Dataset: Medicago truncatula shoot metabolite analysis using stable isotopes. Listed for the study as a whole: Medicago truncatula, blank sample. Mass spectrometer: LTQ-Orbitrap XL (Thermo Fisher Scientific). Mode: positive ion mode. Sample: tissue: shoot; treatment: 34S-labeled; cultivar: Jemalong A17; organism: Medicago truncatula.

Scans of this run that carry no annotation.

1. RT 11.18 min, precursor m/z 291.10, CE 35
{"MZ": [128.99, 130.13, 167.34, 171.08, 173.19, 185.18, 186.04, 188.92, 204.14, 219.52, 231.30, 235.15, 245.14, 248.45, 264.38, 272.21, 273.30, 274.22, 275.11, 277.71, 279.79, 291.09], "intensity": [1.000, 0.061, 0.029, 0.034, 0.040, 0.201, 0.040, 0.039, 0.024, 0.048, 0.028, 0.045, 0.048, 0.032, 0.024, 0.083, 0.044, 0.083, 0.030, 0.038, 0.038, 0.087]}

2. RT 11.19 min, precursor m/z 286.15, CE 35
{"MZ": [107.03, 268.98], "intensity": [0.165, 1.000]}

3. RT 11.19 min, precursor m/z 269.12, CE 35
{"MZ": [89.05, 107.00, 136.10, 251.18], "intensity": [0.085, 1.000, 0.024, 0.089]}

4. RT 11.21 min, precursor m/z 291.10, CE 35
{"MZ": [129.13, 129.98, 169.01, 171.25, 185.13, 201.16, 209.17, 213.97, 228.00, 228.86, 235.32, 237.42, 248.68, 260.32, 262.62, 272.10, 273.16, 277.10, 279.51, 281.18, 289.13, 291.23], "intensity": [1.000, 0.034, 0.020, 0.053, 0.168, 0.037, 0.060, 0.026, 0.044, 0.024, 0.033, 0.028, 0.045, 0.028, 0.026, 0.054, 0.134, 0.058, 0.035, 0.027, 0.024, 0.041]}

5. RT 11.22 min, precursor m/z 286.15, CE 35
{"MZ": [107.11, 268.93], "intensity": [0.161, 1.000]}

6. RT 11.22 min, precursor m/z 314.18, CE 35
{"MZ": [107.09, 134.98, 136.06, 152.21, 214.95, 239.20, 250.99, 258.39, 268.98, 284.67, 294.13, 296.05, 297.14], "intensity": [1.000, 0.036, 0.028, 0.042, 0.026, 0.027, 0.026, 0.026, 0.948, 0.026, 0.049, 0.110, 0.064]}

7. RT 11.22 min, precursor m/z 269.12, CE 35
{"MZ": [88.98, 107.10, 136.17, 251.11], "intensity": [0.085, 1.000, 0.036, 0.069]}

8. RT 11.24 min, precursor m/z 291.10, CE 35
{"MZ": [128.49, 129.11, 129.99, 155.38, 171.21, 172.33, 185.07, 186.23, 189.22, 201.08, 205.33, 211.23, 233.31, 245.80, 261.07, 271.42, 272.35, 273.21, 275.08, 279.49, 281.76, 291.27], "intensity": [0.133, 1.000, 0.035, 0.066, 0.042, 0.024, 0.228, 0.025, 0.037, 0.029, 0.029, 0.024, 0.052, 0.064, 0.032, 0.036, 0.049, 0.092, 0.045, 0.038, 0.026, 0.038]}

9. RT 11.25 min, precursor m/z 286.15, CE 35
{"MZ": [106.97, 268.37, 269.01], "intensity": [0.170, 0.134, 1.000]}

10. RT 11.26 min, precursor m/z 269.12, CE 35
{"MZ": [89.07, 107.09, 136.11, 137.10, 223.04, 251.17], "intensity": [0.080, 1.000, 0.046, 0.020, 0.026, 0.088]}

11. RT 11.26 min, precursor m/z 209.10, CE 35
{"MZ": [145.03, 151.12, 153.05, 162.88, 167.13, 168.07, 181.13, 191.12, 192.29, 193.04], "intensity": [0.094, 0.037, 0.022, 1.000, 0.036, 0.028, 0.033, 0.178, 0.042, 0.098]}

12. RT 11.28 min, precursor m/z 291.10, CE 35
{"MZ": [127.39, 129.02, 130.11, 171.08, 181.15, 185.12, 187.21, 190.07, 191.20, 201.02, 222.30, 225.14, 236.43, 237.15, 244.21, 246.25, 255.10, 272.33, 273.28, 274.28, 275.11, 291.24], "intensity": [0.030, 1.000, 0.047, 0.026, 0.040, 0.246, 0.077, 0.026, 0.041, 0.054, 0.034, 0.070, 0.031, 0.062, 0.057, 0.030, 0.024, 0.103, 0.174, 0.060, 0.039, 0.056]}
